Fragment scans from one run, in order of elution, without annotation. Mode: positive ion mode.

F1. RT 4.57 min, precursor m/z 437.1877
93.0398:21 105.0410:35 107.0572:29 119.0592:32 121.0730:34 123.0893:37 145.0768:31 147.0913:26 157.0779:26 185.0756:24 265.1452:27 285.2293:31 299.1879:28 351.1730:26 421.2635:24 435.2587:22 435.3248:41 437.1877:999

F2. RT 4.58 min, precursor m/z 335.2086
93.0398:29 95.0551:45 107.0559:31 109.0726:36 119.0577:22 121.0733:31 123.0529:25 133.0755:37 147.0919:31 149.0719:32 159.0938:29 177.1064:27 185.1109:31 195.0794:34 211.0454:29 319.2169:34 333.1910:40 335.2079:999

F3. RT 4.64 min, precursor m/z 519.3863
86.0648:41 104.0777:229 105.0808:11 124.9730:56 166.0396:11 184.0525:999 185.0558:56 186.0574:11 258.0948:25 335.2478:25 387.3173:14 500.3102:47 501.3127:12

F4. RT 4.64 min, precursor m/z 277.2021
79.0221:466 81.0377:537 91.0232:699 93.0392:999 95.0550:379 104.0778:316 105.0412:661 107.0572:498 112.9636:366 119.0583:632 121.0741:468 124.9726:316 131.0609:419 133.0741:636 135.0930:263 147.0926:359 184.0520:799 277.2018:761

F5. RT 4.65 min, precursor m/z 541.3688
86.0646:50 104.0778:454 135.0916:27 146.9575:256 184.0526:358 207.9803:125 335.2470:110 337.2636:82 481.2282:999 481.3461:151 482.2332:232 482.3478:65 483.2374:65 522.3211:28 539.0980:45 539.3020:54 539.3510:71 541.3698:560

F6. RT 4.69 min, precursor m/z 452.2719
81.0381:31 95.0555:58 104.0774:50 107.0564:42 109.0729:31 121.0740:59 133.0752:32 135.0919:55 137.1075:31 149.1083:35 154.9875:56 184.0527:35 237.2039:30 280.2495:191 281.2539:35 311.2463:999 312.2497:182 313.2502:30

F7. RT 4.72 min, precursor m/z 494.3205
86.0649:50 104.0776:231 105.0810:11 120.0534:20 124.9732:68 166.0402:16 184.0525:999 185.0557:60 219.1316:10 258.0948:20 311.2463:51 312.2518:10 476.3075:44 477.3112:10 494.3208:127

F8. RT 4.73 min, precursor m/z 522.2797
81.0376:31 88.0078:76 95.0550:50 98.9542:86 106.0208:44 109.0726:37 121.0740:26 123.0899:27 135.0915:23 154.9867:145 172.9991:144 245.2104:48 263.2223:105 337.2632:999 338.2665:241 339.2701:31 350.2592:129 351.2621:32

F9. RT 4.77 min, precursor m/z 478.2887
81.0377:70 83.0535:26 93.0400:29 95.0553:107 107.0566:29 109.0723:60 119.0580:24 121.0743:41 123.0896:53 133.0759:34 135.0914:33 147.0924:25 161.1100:35 263.2220:32 306.2675:50 337.2634:999 338.2664:235 339.2704:31

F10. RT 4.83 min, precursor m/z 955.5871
104.0780:69 184.0530:112 216.0454:50 263.2216:59 306.2674:66 337.2635:999 338.2672:220 417.2338:53 460.2769:248 461.2801:71 478.2888:958 479.2918:267 480.2945:49 483.2435:30 520.3377:454 521.3416:151 542.3192:98 543.3246:40

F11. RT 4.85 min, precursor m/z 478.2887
81.0376:45 93.0394:22 95.0554:56 98.9542:33 107.0567:33 109.0729:36 121.0735:34 123.0889:43 133.0757:33 135.0916:24 147.0920:30 154.9861:42 161.1106:35 263.2222:43 306.2675:202 307.2706:42 337.2628:999 338.2669:247

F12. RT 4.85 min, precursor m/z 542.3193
86.0647:47 104.0779:355 105.0813:23 146.9574:183 176.9710:12 184.0529:45 337.1955:14 337.2636:118 338.2675:29 359.2461:13 439.2158:25 473.1920:18 483.2440:999 484.2479:271 485.2502:39 502.3254:26 542.3198:153

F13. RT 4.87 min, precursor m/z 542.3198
86.0656:55 104.0777:375 105.0818:22 146.9571:188 176.9711:15 184.0526:84 208.0283:26 313.2614:31 337.2643:162 338.2668:31 359.2476:17 439.2163:24 483.2443:999 484.2473:265 485.2505:45 540.3194:15 540.3783:21 542.3197:130

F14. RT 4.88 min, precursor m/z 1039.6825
104.0779:150 184.0521:252 313.2660:47 315.1843:31 317.2006:28 337.2608:46 391.2367:30 483.2455:51 502.3262:48 520.3370:999 521.3408:267 522.3356:50 542.3210:177 543.3221:75 723.4042:29 723.4636:29 725.4156:38 1039.6816:99

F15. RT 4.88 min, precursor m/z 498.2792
88.0079:86 95.0551:37 98.9539:67 109.0727:38 123.0897:47 154.9868:178 172.9992:65 236.1326:146 239.2223:45 313.2624:999 314.2651:198 326.2579:105 369.1959:48 387.2082:53 457.2282:44 495.3037:705 496.3083:412 496.3538:115

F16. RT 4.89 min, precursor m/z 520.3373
86.0647:55 104.0779:232 105.0812:21 124.9731:63 166.0396:14 184.0525:999 185.0561:62 186.0574:11 258.0956:22 337.2633:38 502.3260:41 503.3300:13 520.3375:152

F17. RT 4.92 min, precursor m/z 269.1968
67.0191:33 79.0217:55 81.0375:227 85.0694:37 93.0393:92 95.0551:134 107.0572:61 109.0722:37 113.0314:42 113.0670:36 121.0740:69 123.0904:86 125.0695:58 135.0912:46 141.1026:359 155.0833:999 156.0866:94 223.1886:92

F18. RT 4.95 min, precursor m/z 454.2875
81.0374:16 85.0700:13 95.0552:25 98.9546:21 109.0721:29 123.0897:15 154.9867:57 172.9986:20 216.0449:14 239.2207:32 282.2657:162 283.2684:39 313.2619:999 314.2657:230 315.2672:28 335.1789:14 337.2627:75 338.2658:17

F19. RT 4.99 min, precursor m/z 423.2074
95.0550:60 131.0594:60 155.0619:315 156.0655:72 159.0939:220 169.0792:70 173.1107:177 183.0980:67 185.1115:78 197.1124:267 198.1156:82 211.1305:70 225.1463:184 267.1960:202 268.2013:86 407.2115:999 408.2149:182 423.2079:348

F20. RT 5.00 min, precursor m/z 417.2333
81.0374:143 95.0551:264 98.9543:389 109.0726:143 119.0580:69 121.0741:81 123.0896:85 133.0748:79 147.0928:86 154.9868:999 155.0613:77 161.1088:65 163.1258:72 173.1115:70 197.1119:73 225.1454:73 245.2107:103 263.2224:183

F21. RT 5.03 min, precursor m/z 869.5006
95.0553:30 98.9545:62 109.0724:25 123.0895:27 137.1064:25 151.1244:32 154.9867:461 163.1251:26 172.9990:122 245.2104:194 246.2135:38 263.2224:593 264.2257:118 337.2633:999 338.2667:233 339.2697:25 417.2338:153 418.2369:38

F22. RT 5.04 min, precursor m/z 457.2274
81.0371:47 93.0398:35 95.0558:46 105.0404:43 107.0558:35 109.0721:34 120.9386:124 133.0749:36 175.1253:32 176.9714:61 194.9832:350 337.2634:579 338.2672:141 359.2481:47 377.2581:131 378.2592:37 439.2154:102 457.2265:999

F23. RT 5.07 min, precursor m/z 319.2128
95.0557:52 109.0358:99 121.0733:31 123.0535:544 124.0574:36 133.0751:29 135.0548:118 135.0907:24 137.0713:43 145.0759:29 149.0710:31 179.1218:999 180.1258:64 193.1379:47 205.1396:30 265.1649:462 266.1676:41 303.2196:65

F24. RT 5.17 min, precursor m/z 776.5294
277.2011:33 317.1974:491 318.2005:102 319.2048:15 325.2028:27 443.2342:46 478.2897:30 479.2130:23 479.2859:69 480.3006:45 481.2895:999 482.2923:268 483.3034:795 484.3073:230 485.3134:84 486.3128:13 693.4794:16 776.5297:87

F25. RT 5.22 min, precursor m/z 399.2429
81.0381:47 83.0541:101 95.0547:46 98.9543:615 101.0667:296 107.0553:53 116.9667:41 119.0582:41 124.9730:276 135.0908:45 142.9860:368 187.0896:76 199.0535:999 200.0592:59 243.0824:45 299.1492:204 317.1964:43 337.1915:93

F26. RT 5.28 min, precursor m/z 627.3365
173.1317:11 269.1210:24 317.1968:43 319.2145:17 321.2303:14 335.2101:10 349.2243:14 351.2401:40 381.1805:12 383.1963:286 384.1993:53 497.2692:535 498.2729:136 499.2736:32 529.3455:11 624.0327:25 625.3887:19 627.3353:999

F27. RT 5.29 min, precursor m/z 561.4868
95.0539:289 121.0736:303 123.0900:367 128.0804:349 129.0645:227 133.0737:231 135.0911:411 147.0938:346 149.1080:218 169.1029:242 173.1105:370 249.1286:226 351.2402:279 375.3160:300 545.3452:531 559.3168:568 559.3600:454 561.4866:999

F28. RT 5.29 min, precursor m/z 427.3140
81.0380:235 83.0534:342 93.0387:306 95.0549:538 107.0565:443 109.0734:297 121.0734:674 135.0910:612 149.1089:273 173.0761:337 201.1072:256 265.1438:317 319.2167:752 375.3177:626 407.2871:999 408.2913:319 409.9034:308 425.2986:305

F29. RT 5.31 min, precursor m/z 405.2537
95.0543:14 121.0725:18 123.0907:13 130.0236:23 147.0549:15 319.2165:18 320.2191:13 321.2210:32 340.2570:26 341.1982:999 342.2014:205 343.2036:30 373.2249:184 374.2287:45 389.2749:73 390.2793:21 403.2762:16 405.2538:199

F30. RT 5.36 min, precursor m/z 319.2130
105.0412:38 109.0354:76 119.0584:45 121.0740:35 123.0533:151 133.0737:34 135.0550:746 136.0584:54 147.0923:42 149.0732:73 161.0738:101 163.0896:45 177.1062:319 179.1220:193 187.1256:37 263.1500:95 265.1633:72 319.2137:999

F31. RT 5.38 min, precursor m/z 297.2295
67.0198:71 79.0217:89 81.0376:231 83.0531:70 91.0235:50 93.0389:117 95.0551:336 97.0707:82 107.0563:116 109.0722:170 113.0313:54 121.0743:112 135.0910:125 153.1035:125 169.1366:249 183.1171:999 184.1200:102 251.2219:118

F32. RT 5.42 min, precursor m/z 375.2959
157.0786:387 195.0968:202 197.1130:119 207.0990:95 208.1060:104 209.1140:316 210.1181:87 211.1298:150 221.1134:116 222.1226:123 223.1297:281 234.1238:199 235.1310:461 236.1367:141 249.1479:744 250.1551:692 251.1621:442 375.2957:999

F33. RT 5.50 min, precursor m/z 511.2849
137.0330:28 155.0440:47 251.1104:145 252.1142:19 265.1264:385 266.1296:65 269.1215:420 270.1252:74 271.1245:18 379.2006:490 380.2059:125 383.1951:227 384.1992:53 467.3083:999 468.3121:451 469.3146:71 509.3200:57 511.2841:742

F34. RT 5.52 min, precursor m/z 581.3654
109.0716:10 113.0687:15 161.1110:8 169.0990:13 193.0655:19 209.0963:44 210.0988:8 321.1940:16 333.2305:30 334.2321:7 395.2342:177 396.2369:44 507.3270:23 519.3633:30 520.3676:10 579.3428:13 579.3917:12 581.3650:999

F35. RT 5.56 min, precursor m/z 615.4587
121.0740:30 139.0879:30 241.1265:24 299.2439:93 315.1816:42 317.1980:132 318.1964:29 319.2134:259 320.2183:38 321.2287:999 322.2335:115 343.2140:31 493.3843:21 515.3671:64 521.3814:82 612.4572:32 613.3675:26 613.4022:35

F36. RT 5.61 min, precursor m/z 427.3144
69.0357:605 95.0553:621 107.0571:551 119.0582:668 121.0732:500 133.0753:644 135.0900:539 145.0774:999 147.0931:757 157.0772:756 173.0741:920 187.0901:761 191.0862:967 197.1124:572 239.1257:594 409.3040:668 425.2940:639 427.3149:837

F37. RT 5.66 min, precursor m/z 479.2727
95.0546:14 105.0411:9 147.0914:10 159.0941:9 186.0841:15 229.0662:56 230.0771:12 298.1390:14 325.2019:193 326.2067:48 327.2105:9 353.1993:210 354.2038:47 371.2103:688 372.2129:179 373.2152:29 477.3020:21 479.2724:999

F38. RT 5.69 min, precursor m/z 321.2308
95.0559:49 107.0571:43 109.0360:104 109.0729:50 119.0583:35 121.0740:37 123.0536:693 124.0568:53 135.0549:119 137.0703:62 177.1064:39 179.1216:999 180.1259:112 193.1391:60 265.1652:489 266.1684:71 303.2179:53 321.2303:430

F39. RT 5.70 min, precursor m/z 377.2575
107.0566:70 109.0723:69 149.1081:89 157.0777:999 158.0817:122 159.0936:462 160.0968:79 171.0951:117 183.0947:86 197.1122:95 211.1290:78 237.1473:100 249.1483:88 250.1542:101 251.1624:138 252.1698:136 253.1788:85 375.2971:101

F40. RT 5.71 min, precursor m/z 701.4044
107.0573:29 137.0346:259 175.1263:36 203.1245:75 213.1090:52 221.1358:116 231.1212:44 249.1329:999 250.1366:169 267.1447:192 268.1492:41 323.1729:98 337.2629:73 585.4138:826 586.4169:372 587.4191:68 603.4249:55 604.4281:34

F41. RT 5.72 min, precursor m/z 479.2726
229.0660:39 325.2028:144 326.2061:33 353.1989:140 354.2028:28 355.2138:19 371.2106:510 372.2137:121 373.2166:17 461.2592:7 479.2722:999

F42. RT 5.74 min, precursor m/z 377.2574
69.0357:55 130.9745:69 148.9877:53 157.0781:140 195.0952:86 209.1142:105 210.1206:52 234.1226:55 235.1312:143 236.1361:87 249.1470:170 250.1555:154 251.1623:94 319.1834:71 337.1927:142 338.1982:65 375.2950:205 377.2571:999

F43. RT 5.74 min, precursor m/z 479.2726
229.0667:55 251.0315:29 252.0338:20 307.0984:29 308.1009:32 325.2027:167 326.2061:39 353.1996:151 354.2027:41 363.1638:17 364.1642:28 371.2104:523 372.2139:116 373.2215:26 461.2596:48 477.3003:19 477.3274:18 479.2725:999

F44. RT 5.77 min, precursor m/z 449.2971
95.0562:7 105.0398:5 107.0529:5 109.0724:7 121.0734:10 122.0788:5 123.0905:9 136.0509:21 145.0780:7 159.0937:5 163.1265:9 165.0321:14 182.0598:9 281.1604:6 337.2640:7 382.3029:7 447.2822:17 449.2976:999

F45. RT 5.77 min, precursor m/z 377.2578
95.0554:71 121.0718:52 129.0422:57 142.0527:119 143.0586:50 157.0770:999 158.0835:91 159.0930:323 183.0950:48 195.0956:80 197.1122:64 209.1122:73 211.1286:66 235.1315:65 249.1480:77 250.1547:90 251.1625:118 375.2964:74

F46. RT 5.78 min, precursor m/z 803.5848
184.0519:111 267.1960:98 285.2073:97 331.2137:238 377.3106:136 449.2962:170 450.3033:98 451.2993:117 479.2740:999 480.2759:393 481.2829:88 481.3215:92 495.2456:213 497.2829:123 505.3810:87 800.4779:108 801.4973:114 801.5479:93

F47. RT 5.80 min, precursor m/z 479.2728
173.1106:19 207.0133:38 223.0461:97 224.0473:19 225.0251:90 281.0416:45 299.0494:94 300.0486:29 337.2667:22 353.1995:60 355.0607:21 371.2103:360 372.2151:94 373.2220:27 461.2584:19 477.2949:17 477.3508:22 479.2724:999

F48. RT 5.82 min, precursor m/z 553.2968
137.0326:18 197.0590:157 198.0629:17 251.1098:258 252.1135:41 265.1265:320 266.1303:50 311.1348:571 312.1380:98 365.1850:111 366.1869:25 379.2009:619 380.2041:140 425.2086:195 426.2120:45 493.2734:227 494.2771:65 553.2964:999

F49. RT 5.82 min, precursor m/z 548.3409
69.0357:44 97.0345:999 98.0383:76 115.0474:289 129.0645:586 130.0685:56 157.0625:80 197.0590:111 211.1139:287 212.1169:37 243.1425:44 251.1094:219 265.1265:266 311.1345:483 365.1842:94 379.2007:537 425.2075:156 493.2731:203

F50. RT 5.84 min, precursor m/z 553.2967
137.0317:31 197.0589:240 251.1100:398 252.1137:54 265.1266:488 266.1302:73 311.1348:800 312.1381:128 365.1844:164 366.1877:34 379.2008:825 380.2043:177 381.2064:24 425.2086:250 426.2130:55 493.2739:271 494.2766:75 553.2965:999

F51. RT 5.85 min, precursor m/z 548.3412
69.0353:63 97.0347:999 98.0383:95 115.0473:245 129.0646:549 130.0688:35 157.0631:54 197.0591:126 211.1139:193 251.1099:207 265.1264:233 311.1348:380 365.1840:74 379.2006:425 425.2076:119 463.2400:34 469.2879:52 493.2731:153

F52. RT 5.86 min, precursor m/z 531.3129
97.0346:459 107.0560:136 109.0726:157 120.9397:164 129.0639:242 173.0761:129 194.0982:170 334.2975:151 433.3003:290 434.3058:160 443.3069:999 444.3138:284 463.2430:453 464.2462:205 469.2919:638 470.2958:297 529.2761:303 529.3775:469

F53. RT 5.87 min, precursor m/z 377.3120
95.0554:66 107.0569:64 121.0743:56 142.0531:82 149.1080:112 157.0778:999 158.0815:142 159.0936:497 160.0976:61 171.0955:97 183.0958:62 197.1120:74 211.1288:72 237.1465:68 251.1638:84 252.1704:103 253.1786:88 377.3114:645

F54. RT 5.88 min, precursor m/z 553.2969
135.0923:68 197.0581:144 209.0687:67 251.1107:333 265.1271:372 299.1833:171 311.1351:620 312.1373:111 365.1838:150 379.2011:624 380.2036:128 425.2071:177 426.2131:75 491.3767:273 492.3800:107 493.2729:240 551.3998:999 553.2969:809

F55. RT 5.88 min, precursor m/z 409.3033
131.0594:574 133.0754:385 145.0775:467 157.0770:507 159.0934:341 173.0740:370 183.0950:596 185.1121:446 195.0969:595 197.1125:776 209.1128:489 223.1296:489 235.1305:345 237.1460:427 267.1598:346 363.2965:366 391.2924:617 409.3022:999

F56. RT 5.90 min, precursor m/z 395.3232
69.0352:289 83.0539:239 157.0777:850 159.0935:250 183.0961:229 195.0959:446 197.1126:445 208.1061:249 209.1134:568 211.1288:440 221.1150:219 223.1300:472 235.1304:820 249.1474:921 250.1547:940 251.1634:727 375.2963:999 376.2997:272

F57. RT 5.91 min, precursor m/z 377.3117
157.0779:999 158.0839:131 159.0934:322 171.0947:106 195.0971:198 197.1122:201 209.1131:304 211.1287:103 221.1156:138 223.1339:156 234.1219:190 235.1306:350 249.1481:387 250.1572:409 251.1620:359 311.1769:127 375.2948:494 377.3121:352

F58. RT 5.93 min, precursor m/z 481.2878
186.0856:5 230.0762:7 355.2147:425 356.2182:94 357.2231:15 373.2257:18 479.3369:22 481.2877:999

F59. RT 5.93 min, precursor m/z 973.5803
425.2076:23 425.2417:25 481.2883:293 482.2914:140 483.2971:42 511.2871:121 512.2945:61 513.2946:25 513.3584:23 553.2983:20 553.3352:19 571.3073:64 699.3989:65 700.3995:24 827.4803:55 828.4804:22 971.5630:68 973.5786:999

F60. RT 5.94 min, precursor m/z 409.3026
145.0759:594 157.0765:538 181.0799:552 183.0959:723 185.1117:573 195.0967:663 197.1119:702 199.1294:500 211.1277:561 223.1287:669 237.1479:830 238.1549:925 239.1621:520 267.1586:710 363.2942:914 381.3061:748 391.2927:609 409.3008:999

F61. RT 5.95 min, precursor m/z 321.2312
81.0378:52 95.0556:130 107.0551:65 109.0365:103 119.0583:85 121.0744:58 123.0540:702 135.0550:160 137.0704:76 149.0714:69 179.1214:999 180.1250:112 191.1232:60 193.1385:76 265.1654:344 266.1691:60 303.2188:79 321.2308:522

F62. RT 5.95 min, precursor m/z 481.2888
109.0732:14 127.0073:16 133.0761:15 135.0907:14 137.0712:13 185.0784:19 186.0864:29 230.0786:21 333.2327:19 355.2146:371 356.2195:90 371.2111:13 373.2218:14 463.3119:36 464.3151:15 478.3273:12 479.3036:139 481.2888:999

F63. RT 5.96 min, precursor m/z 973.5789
445.3236:73 465.2884:32 481.2906:146 482.2919:61 511.3027:38 513.3437:27 515.3236:36 529.3335:26 531.4003:283 532.4028:123 553.3315:48 571.3051:63 699.3955:62 700.3978:72 827.4789:65 828.4910:40 971.5645:103 973.5801:999

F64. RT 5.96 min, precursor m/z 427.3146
107.0568:150 120.0538:999 121.0735:165 133.0748:153 145.0770:231 157.0783:175 159.0936:167 166.0638:676 173.0740:187 175.0905:178 183.0969:150 187.1285:197 189.0714:362 191.0866:154 197.1122:177 265.1434:177 311.2256:182 395.3224:212

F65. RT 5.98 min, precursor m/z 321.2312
81.0378:26 93.0389:31 95.0547:44 109.0362:92 109.0731:29 119.0584:32 123.0534:242 133.0747:25 135.0552:75 137.0707:22 151.0876:31 177.1071:22 179.1218:999 180.1255:120 193.1400:25 265.1649:106 303.2180:25 321.2317:210

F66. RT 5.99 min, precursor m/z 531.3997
121.0353:13 151.0516:12 249.1650:21 250.1747:137 251.1783:18 347.2459:174 348.2495:48 445.3233:999 446.3267:295 447.3304:49 531.3998:384

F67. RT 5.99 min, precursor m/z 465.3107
311.2836:9 363.2411:45 364.2445:11 368.3441:16 377.2575:398 378.2617:91 379.2663:12 463.2781:6 463.3256:6 465.3131:999

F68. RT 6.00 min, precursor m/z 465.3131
111.0132:5 311.2828:17 325.2005:6 363.2420:22 368.3427:16 377.2575:434 378.2616:106 379.2643:14 418.3020:10 445.2675:5 447.2771:6 463.2820:17 463.3051:16 465.3122:999

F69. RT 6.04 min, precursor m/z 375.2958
69.0359:105 95.0542:87 109.0720:135 121.0738:124 135.0903:122 157.0774:311 159.0941:130 195.0959:164 211.1296:102 223.1305:116 225.1440:114 235.1301:255 247.2250:95 249.1472:634 250.1546:538 251.1597:157 265.2371:146 375.2961:999

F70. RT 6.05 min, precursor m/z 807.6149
135.0158:294 184.0521:99 247.0778:901 248.0812:135 359.1366:980 360.1406:192 379.2729:540 380.2788:144 449.2982:170 451.3123:999 452.3165:296 453.3239:63 471.1928:483 472.1978:147 583.2496:257 584.2531:70 695.3017:130 791.4515:69

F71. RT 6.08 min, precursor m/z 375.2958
109.0731:72 155.0622:71 157.0783:446 159.0952:95 193.0796:73 195.0956:157 197.1112:130 208.1037:86 209.1145:272 211.1305:85 223.1295:178 234.1250:141 235.1316:321 236.1366:118 249.1467:456 250.1545:545 251.1623:264 375.2957:999

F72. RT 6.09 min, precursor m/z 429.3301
69.0353:661 93.0386:589 107.0569:750 121.0738:547 133.0746:670 145.0763:891 147.0919:821 149.1083:719 157.0787:609 159.0938:782 161.1098:549 171.0945:690 173.0740:765 191.0871:647 199.1289:537 393.3075:840 411.3181:999 427.2480:568

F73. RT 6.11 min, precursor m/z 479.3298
377.2578:424 378.2606:109 379.2633:14 477.3305:7 479.3298:999

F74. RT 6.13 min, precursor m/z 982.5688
186.0852:213 230.0785:631 231.0806:66 479.3294:999 480.3331:337 481.3372:74 523.2486:453 524.2515:120 525.2530:38 735.4589:39 840.5969:77 841.6014:55 920.5647:148 921.5695:77 938.5750:122 939.5799:76 964.5549:72 965.5616:41

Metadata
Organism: Stereopsis humphreyi
Instrument: impact HD
Study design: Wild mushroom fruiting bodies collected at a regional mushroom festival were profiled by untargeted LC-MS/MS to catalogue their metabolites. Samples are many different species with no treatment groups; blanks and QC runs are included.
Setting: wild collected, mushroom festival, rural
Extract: methanol
Material: mushroom fruiting body tissue
Project: Mount Pisgah Mushrooms 2019 Samples
Tags: Mushrooms, Mount Pisgah
Repository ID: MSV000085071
